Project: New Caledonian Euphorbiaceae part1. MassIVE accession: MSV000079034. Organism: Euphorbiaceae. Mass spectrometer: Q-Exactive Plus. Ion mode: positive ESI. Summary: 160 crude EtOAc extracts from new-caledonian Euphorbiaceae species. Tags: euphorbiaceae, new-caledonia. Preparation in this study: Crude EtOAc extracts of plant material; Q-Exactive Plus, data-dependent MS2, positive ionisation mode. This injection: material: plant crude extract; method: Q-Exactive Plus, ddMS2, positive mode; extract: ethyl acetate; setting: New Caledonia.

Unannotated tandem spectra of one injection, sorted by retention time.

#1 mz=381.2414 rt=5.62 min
[269.143,100]
[287.153,43]
[363.221,17]
[251.131,12]
[64.033,12]
[270.146,11]
[81.070,5]
[95.086,4]
[109.101,4]
[64.029,3]
[205.075,2]
[189.006,2]
[288.156,2]
[174.990,2]

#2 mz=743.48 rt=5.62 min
[401.201,100]
[271.100,37]
[400.208,36]
[399.205,30]
[191.001,27]
[300.103,24]
[189.006,18]
[201.022,16]
[215.038,15]
[270.109,15]
[269.109,14]
[205.017,14]
[187.007,13]
[176.986,12]
[298.107,12]
[402.204,12]
[203.021,9]
[174.990,9]
[272.106,9]
[199.026,8]
[269.084,8]
[229.054,8]
[185.011,8]
[289.110,8]
[299.113,8]
[213.043,7]
[172.990,6]
[267.089,6]

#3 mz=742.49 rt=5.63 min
[399.204,100]
[269.105,49]
[189.005,41]
[400.207,40]
[401.200,37]
[298.107,29]
[203.021,22]
[213.042,21]
[199.026,20]
[270.109,17]
[185.011,16]
[267.088,16]
[174.990,15]
[271.098,13]
[227.058,13]
[287.115,11]
[191.001,11]
[64.057,9]
[170.995,9]
[300.103,8]
[299.110,7]
[205.017,6]
[217.036,5]
[201.022,5]
[173.011,5]
[215.037,5]
[176.985,4]
[190.009,4]

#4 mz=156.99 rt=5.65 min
[115.964,100]
[74.938,29]
[133.975,23]
[125.003,22]
[106.992,15]
[92.948,10]
[97.008,6]
[78.998,2]
[116.972,2]

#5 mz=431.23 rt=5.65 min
[393.261,100]
[394.265,63]
[395.270,13]
[95.086,3]

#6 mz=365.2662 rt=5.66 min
[365.267,100]
[271.176,4]
[213.989,2]
[306.204,2]
[53.936,2]

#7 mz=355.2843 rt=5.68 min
[81.070,100]
[95.086,86]
[109.101,53]
[67.055,50]
[69.070,40]
[121.101,38]
[83.086,36]
[123.117,35]
[308.900,31]
[93.070,31]
[97.101,30]
[135.117,30]
[55.055,28]
[133.101,25]
[149.132,24]
[245.225,22]
[107.086,22]
[263.237,20]
[161.132,20]
[91.054,19]
[147.117,18]
[57.070,18]
[105.070,18]
[119.085,17]
[163.148,16]
[137.132,15]
[309.901,10]
[71.086,10]

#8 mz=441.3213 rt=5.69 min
[81.070,100]
[95.086,85]
[67.055,76]
[93.070,49]
[107.086,43]
[121.101,43]
[109.102,38]
[135.117,29]
[79.055,24]
[69.070,23]
[123.117,19]
[149.133,18]
[289.252,16]
[131.086,15]
[119.086,14]
[71.086,14]
[147.117,14]
[105.070,14]
[133.101,13]
[83.086,13]
[55.055,12]
[145.101,12]
[91.055,10]
[163.148,10]
[117.055,10]
[99.081,10]
[159.117,9]
[173.132,9]

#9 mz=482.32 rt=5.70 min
[421.292,100]
[422.296,38]
[482.317,36]
[446.340,12]
[184.074,3]
[95.086,3]
[423.298,3]
[109.101,2]

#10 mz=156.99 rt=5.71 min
[115.964,100]
[74.938,30]
[133.974,23]
[125.002,20]
[106.992,13]
[92.948,10]
[97.008,6]
[78.997,2]

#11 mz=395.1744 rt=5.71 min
[98.097,100]
[311.117,52]
[182.154,18]
[312.119,5]
[99.100,4]
[395.173,2]

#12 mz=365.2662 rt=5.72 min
[365.266,100]
[271.174,8]
[95.086,3]
[91.054,3]
[226.991,3]
[253.163,2]
[122.029,2]
[107.085,2]

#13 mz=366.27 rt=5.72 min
[366.269,100]
[95.085,30]
[81.070,18]
[271.176,17]
[67.055,14]
[71.086,11]
[93.070,11]
[297.837,9]
[289.162,9]
[234.022,8]
[145.827,8]
[72.913,8]

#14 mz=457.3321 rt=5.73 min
[109.101,100]
[95.086,82]
[121.101,72]
[107.086,58]
[133.101,50]
[177.164,46]
[81.070,43]
[93.070,40]
[135.117,38]
[127.112,33]
[147.117,33]
[119.086,33]
[161.133,29]
[149.133,28]
[203.179,26]
[159.117,25]
[185.133,24]
[163.148,23]
[145.101,22]
[83.086,22]
[123.117,14]
[137.133,13]
[85.065,13]
[187.148,12]
[105.070,12]
[69.070,10]
[173.132,10]
[191.180,10]

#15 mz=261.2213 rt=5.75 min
[93.070,100]
[121.101,86]
[107.086,79]
[135.117,74]
[81.070,67]
[261.221,66]
[243.211,65]
[95.086,64]
[149.132,60]
[67.055,50]
[79.055,45]
[163.148,42]
[109.101,35]
[145.101,33]
[161.132,30]
[133.101,29]
[147.117,26]
[131.086,26]
[119.086,25]
[159.117,25]
[173.132,23]
[105.070,23]
[91.054,18]
[187.148,18]
[69.070,16]
[83.086,16]
[55.055,14]
[177.163,14]

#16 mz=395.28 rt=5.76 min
[98.097,100]
[311.117,52]
[182.154,17]
[395.278,10]
[312.119,6]
[99.100,4]
[96.081,3]
[57.070,2]
[85.065,2]

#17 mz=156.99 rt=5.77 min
[115.964,100]
[74.938,29]
[133.975,22]
[125.003,17]
[106.992,11]
[92.948,10]
[97.008,5]

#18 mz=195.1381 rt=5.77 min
[81.070,100]
[81.034,70]
[93.070,67]
[67.055,60]
[135.117,51]
[95.086,50]
[133.101,43]
[79.055,38]
[107.086,32]
[83.050,29]
[91.055,29]
[159.117,27]
[121.065,26]
[195.138,25]
[149.132,24]
[97.065,22]
[117.070,21]
[177.127,21]
[131.086,20]
[69.070,16]
[121.101,14]
[105.070,14]
[55.055,14]
[83.086,13]
[135.081,12]
[95.050,11]
[71.050,10]
[107.049,8]

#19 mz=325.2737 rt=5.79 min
[71.086,100]
[95.086,78]
[81.070,62]
[99.081,59]
[67.055,46]
[109.101,43]
[85.102,27]
[69.070,23]
[83.086,21]
[57.071,21]
[135.117,19]
[93.070,19]
[113.096,18]
[121.101,17]
[123.117,15]
[175.148,15]
[107.086,15]
[55.055,14]
[133.101,11]
[97.102,11]
[193.157,6]
[119.086,6]
[97.065,6]
[223.145,6]
[105.070,5]
[145.101,5]
[161.133,5]
[282.316,5]

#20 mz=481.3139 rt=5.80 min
[481.313,100]
[63.922,19]
[365.265,18]
[421.292,13]
[366.270,2]
[285.217,1]
[359.126,1]
[117.055,1]
[133.089,1]

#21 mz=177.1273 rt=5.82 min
[177.127,100]
[159.117,35]
[93.070,24]
[133.101,22]
[81.070,20]
[107.086,15]
[149.132,15]
[131.085,13]
[117.070,11]
[67.055,11]
[91.055,11]
[79.055,10]
[121.101,9]
[135.117,7]
[95.086,7]
[155.000,6]
[105.070,6]
[153.937,6]
[135.080,6]
[97.065,5]
[135.927,5]
[95.049,5]
[69.070,4]
[119.086,4]
[111.081,3]
[160.120,3]
[149.024,3]
[83.049,3]

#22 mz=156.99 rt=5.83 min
[115.964,100]
[74.938,32]
[133.975,24]
[125.003,17]
[106.992,11]
[92.948,11]
[97.008,5]

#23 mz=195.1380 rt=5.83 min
[81.070,100]
[93.070,64]
[67.055,52]
[135.117,51]
[95.086,49]
[81.034,30]
[79.055,29]
[107.086,29]
[159.117,29]
[133.101,26]
[83.050,24]
[149.132,23]
[195.138,22]
[91.055,20]
[97.065,19]
[177.127,17]
[117.070,17]
[131.085,17]
[69.070,16]
[121.101,14]
[121.065,14]
[83.086,11]
[55.055,10]
[71.050,10]
[135.081,9]
[95.049,8]
[105.070,7]
[109.102,7]

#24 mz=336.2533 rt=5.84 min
[294.242,100]
[336.253,29]
[318.242,24]
[276.232,24]
[81.070,19]
[308.259,17]
[93.070,15]
[67.055,15]
[100.112,13]
[95.086,13]
[69.070,12]
[295.246,12]
[107.086,12]
[177.127,10]
[121.101,10]
[154.122,10]
[277.214,9]
[290.248,9]
[55.055,9]
[79.055,8]
[163.111,8]
[109.101,8]
[135.117,8]
[259.207,8]
[105.070,8]
[180.138,8]
[208.133,7]
[119.086,7]

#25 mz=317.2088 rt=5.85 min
[317.209,100]
[60.045,9]
[81.901,6]
[80.928,6]
[118.860,5]
[87.983,5]

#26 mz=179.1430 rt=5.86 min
[81.070,100]
[95.086,90]
[179.143,83]
[67.055,80]
[79.055,58]
[119.086,46]
[93.070,46]
[91.055,45]
[97.065,41]
[155.975,40]
[83.050,36]
[161.132,34]
[133.101,32]
[105.070,31]
[83.086,23]
[55.055,21]
[109.101,19]
[69.070,18]
[107.086,16]
[81.034,15]
[135.117,15]
[113.096,12]
[111.080,11]
[95.050,10]
[64.033,10]
[121.101,9]
[96.938,9]
[102.948,9]

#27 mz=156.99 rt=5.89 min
[115.964,100]
[74.938,31]
[133.975,24]
[125.003,15]
[92.948,11]
[106.992,10]
[97.008,4]

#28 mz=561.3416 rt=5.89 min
[297.182,100]
[229.120,63]
[161.057,11]
[298.186,10]
[397.234,10]
[189.090,8]
[329.206,7]
[313.177,6]
[160.085,5]
[193.084,4]
[329.172,4]
[261.144,4]
[379.223,4]
[231.135,4]
[60.045,3]
[230.124,3]
[106.039,3]
[203.104,3]
[272.754,3]
[311.198,3]
[177.088,3]
[448.759,3]
[318.145,3]
[395.254,3]
[243.940,3]
[336.797,3]
[284.827,3]
[100.116,2]

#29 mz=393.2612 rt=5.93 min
[98.097,100]
[311.117,51]
[182.154,15]
[393.259,12]
[64.001,10]
[347.253,9]
[348.258,4]
[367.242,3]
[81.070,3]
[67.055,3]
[57.070,3]
[252.079,2]

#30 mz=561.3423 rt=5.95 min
[229.120,100]
[193.083,93]
[161.057,88]
[329.172,41]
[397.235,40]
[297.182,32]
[379.225,13]
[243.135,13]
[159.078,12]
[189.088,11]
[149.057,10]
[106.039,10]
[261.146,10]
[329.207,9]
[327.193,9]
[93.031,9]
[271.166,8]
[175.073,8]
[91.951,7]
[231.136,7]
[177.088,7]
[203.103,7]
[311.198,7]
[95.950,6]
[109.026,6]
[229.155,6]
[135.041,6]
[81.070,5]

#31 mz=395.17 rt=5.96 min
[98.097,100]
[311.117,52]
[182.154,16]
[312.120,5]
[99.100,4]
[81.070,3]
[57.070,3]
[395.173,3]
[294.090,3]
[183.158,2]

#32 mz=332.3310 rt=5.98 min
[91.055,100]
[332.331,68]
[240.268,60]
[58.066,36]
[241.272,6]
[92.058,5]
[57.070,3]
[71.086,2]

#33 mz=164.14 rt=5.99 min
[164.143,100]
[113.964,61]
[131.974,18]
[72.938,16]
[90.948,7]
[100.025,2]
[99.948,2]
[93.070,1]
[133.953,1]
[81.070,1]
[135.104,1]
[115.943,1]
[107.085,1]
[114.966,1]

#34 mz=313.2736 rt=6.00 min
[57.071,100]
[71.086,81]
[85.102,47]
[95.086,38]
[57.034,37]
[91.055,32]
[63.902,32]
[83.086,24]
[81.070,24]
[67.055,24]
[69.070,24]
[218.868,23]
[109.101,20]
[97.102,12]
[308.900,12]
[313.273,11]
[149.023,10]
[55.055,9]
[89.060,9]
[123.117,5]
[103.076,5]
[107.086,4]
[93.071,3]
[258.863,3]
[204.888,3]
[257.247,3]
[121.101,3]
[58.074,3]

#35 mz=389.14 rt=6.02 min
[189.006,100]
[174.990,53]
[185.011,48]
[203.021,45]
[145.016,25]
[199.026,25]
[131.000,21]
[170.995,20]
[169.016,16]
[143.000,15]
[187.026,14]
[157.016,14]
[243.089,14]
[183.031,13]
[257.104,13]
[351.161,13]
[173.011,11]
[167.036,10]
[201.041,10]
[116.985,10]
[171.031,9]
[225.042,9]
[155.000,9]
[195.067,8]
[213.042,8]
[181.052,7]
[197.047,7]
[211.026,7]

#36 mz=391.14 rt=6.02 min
[149.023,100]
[189.006,44]
[191.001,43]
[174.990,25]
[176.985,22]
[187.006,20]
[185.011,19]
[205.017,18]
[203.021,17]
[71.086,16]
[199.026,13]
[145.016,13]
[201.022,12]
[57.071,12]
[147.011,10]
[131.000,10]
[132.996,10]
[172.991,10]
[170.995,9]
[183.032,8]
[351.161,8]
[187.026,7]
[143.000,7]
[159.011,7]
[189.022,6]
[157.016,6]
[259.101,6]
[144.996,6]

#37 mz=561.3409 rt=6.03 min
[161.057,100]
[193.083,30]
[229.120,25]
[243.135,17]
[261.146,16]
[89.060,14]
[259.131,6]
[311.165,6]
[245.116,5]
[133.062,5]
[261.109,5]
[329.209,5]
[93.031,5]
[189.088,5]
[81.070,5]
[257.153,5]
[95.086,5]
[109.027,4]
[57.071,4]
[135.042,4]
[149.057,4]
[107.086,4]
[177.090,4]
[123.042,4]
[80.024,3]

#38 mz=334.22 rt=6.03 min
[81.070,100]
[95.086,90]
[67.055,80]
[109.102,45]
[71.086,26]
[121.101,22]
[123.117,21]
[93.070,21]
[135.117,21]
[99.081,20]
[107.086,19]
[69.071,19]
[91.055,16]
[147.117,16]
[133.101,15]
[83.086,15]
[131.086,14]
[97.101,12]
[55.055,12]
[149.133,12]
[79.055,10]
[137.132,10]
[82.074,9]
[159.116,6]
[105.070,6]
[189.006,6]
[119.086,6]
[96.089,5]

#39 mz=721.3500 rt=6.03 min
[353.162,100]
[351.162,98]
[189.006,85]
[203.021,47]
[185.011,33]
[335.152,28]
[352.166,25]
[199.026,24]
[174.990,24]
[257.105,23]
[243.089,20]
[227.058,17]
[170.995,17]
[239.094,15]
[350.164,14]
[225.043,12]
[229.072,10]
[354.165,10]
[211.026,9]
[215.021,9]
[333.149,9]
[241.074,9]
[269.069,8]
[213.042,8]
[369.171,8]
[201.042,8]
[229.037,7]
[253.073,7]

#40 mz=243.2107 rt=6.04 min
[243.211,100]
[131.086,42]
[173.132,42]
[159.117,34]
[145.101,31]
[187.148,25]
[161.132,23]
[133.101,17]
[147.117,16]
[119.086,15]
[121.101,15]
[95.086,14]
[109.101,13]
[81.070,12]
[105.070,12]
[93.070,12]
[201.164,11]
[117.070,11]
[107.086,10]
[135.117,10]
[91.055,9]
[67.055,9]
[215.179,7]
[149.133,7]
[175.148,6]
[79.055,5]
[123.117,5]
[69.070,5]

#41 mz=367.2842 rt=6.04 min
[81.070,100]
[95.086,91]
[67.055,80]
[109.101,36]
[123.117,15]
[69.070,15]
[83.086,11]
[55.055,9]
[93.070,8]
[137.132,8]
[121.101,7]
[71.086,7]
[135.117,6]
[97.102,6]
[99.081,6]
[107.086,6]
[79.055,6]
[119.086,5]
[133.101,5]
[96.089,4]
[82.074,4]
[64.011,4]
[131.086,3]
[147.117,3]
[57.071,3]
[151.148,2]
[145.101,2]
[85.102,2]

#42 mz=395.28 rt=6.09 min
[98.097,100]
[311.117,55]
[395.277,41]
[182.154,16]
[312.120,7]
[99.100,4]
[81.070,3]
[64.043,3]
[95.086,3]
[64.047,3]
[57.071,3]
[96.081,2]

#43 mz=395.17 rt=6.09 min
[98.097,100]
[311.117,53]
[182.154,18]
[312.120,5]
[99.100,3]
[57.071,3]
[81.070,3]
[107.086,2]
[294.091,2]
[96.081,2]

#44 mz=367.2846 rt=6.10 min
[81.070,100]
[95.086,94]
[67.055,81]
[109.101,33]
[69.070,18]
[123.117,15]
[64.009,12]
[83.086,11]
[55.055,9]
[121.101,8]
[71.086,8]
[93.070,8]
[137.133,7]
[79.055,6]
[99.081,6]
[97.102,6]
[135.117,6]
[107.086,6]
[133.101,5]
[82.074,4]
[119.086,4]
[68.058,4]
[105.070,4]
[149.133,4]
[96.089,3]

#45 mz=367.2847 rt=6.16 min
[81.070,100]
[95.086,86]
[67.055,79]
[109.101,37]
[69.070,18]
[123.117,13]
[83.086,12]
[147.117,11]
[107.086,10]
[71.086,10]
[121.101,9]
[93.070,9]
[55.055,8]
[133.101,8]
[137.133,8]
[119.086,7]
[135.117,7]
[79.055,6]
[99.081,3]
[57.070,3]
[97.101,3]
[173.132,3]
[145.101,3]
[110.105,3]
[91.055,3]
[159.117,2]
[105.070,2]
[149.133,2]

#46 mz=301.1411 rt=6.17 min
[155.975,100]
[109.101,94]
[284.146,61]
[104.070,54]
[118.026,52]
[83.086,52]
[67.055,52]

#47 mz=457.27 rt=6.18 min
[421.292,100]
[422.297,19]
[63.976,17]
[109.101,6]
[135.117,4]
[63.979,4]
[121.101,3]
[95.086,3]
[81.070,3]
[159.116,3]
[107.086,3]
[149.133,3]
[133.101,3]
[123.117,2]
[69.070,2]
[119.086,2]

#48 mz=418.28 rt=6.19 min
[95.086,100]
[81.070,99]
[67.055,71]
[109.101,41]
[69.070,31]
[93.070,27]
[55.055,23]
[83.086,22]
[107.086,22]
[121.101,19]
[57.034,19]
[79.055,15]
[123.117,14]
[135.117,11]
[97.101,10]
[119.085,10]
[91.055,9]
[133.101,9]
[85.102,9]
[96.089,8]
[57.071,8]
[105.070,8]
[71.086,8]
[82.074,7]
[149.132,7]
[147.117,6]
[131.086,6]
[99.081,6]

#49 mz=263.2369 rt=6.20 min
[95.086,100]
[81.070,94]
[67.055,73]
[109.101,68]
[123.117,30]
[245.226,29]
[263.236,26]
[121.101,25]
[93.070,24]
[69.070,23]
[107.086,22]
[83.086,21]
[119.086,21]
[147.117,21]
[135.117,20]
[133.101,19]
[57.071,17]
[79.055,15]
[161.132,15]
[163.148,14]
[71.086,13]
[151.148,13]
[137.132,12]
[149.132,12]
[55.055,12]
[91.054,12]
[165.163,11]
[97.101,11]

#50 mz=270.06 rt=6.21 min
[247.047,100]
[158.995,79]
[116.985,77]
[174.990,43]
[131.000,40]
[173.011,37]
[265.058,29]
[143.000,22]
[161.011,22]
[189.005,17]
[177.006,16]
[134.995,12]
[145.015,10]
[248.050,8]
[155.036,8]
[155.000,7]
[144.979,7]
[157.016,6]
[199.026,6]
[162.990,6]
[140.984,5]
[149.011,5]
[146.995,4]
[104.985,4]
[98.974,4]
[160.975,3]
[229.036,3]
[270.063,3]

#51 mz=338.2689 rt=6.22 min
[296.258,100]
[310.274,42]
[81.070,41]
[95.086,34]
[139.112,31]
[121.101,30]
[338.269,27]
[69.070,27]
[278.248,25]
[67.055,24]
[109.101,19]
[93.070,18]
[128.143,18]
[261.221,17]
[320.258,14]
[97.101,13]
[83.086,13]
[292.263,12]
[60.045,11]
[297.262,10]
[55.055,10]
[97.065,9]
[57.071,9]
[107.086,9]
[135.117,8]
[111.117,8]
[123.117,8]
[154.123,7]
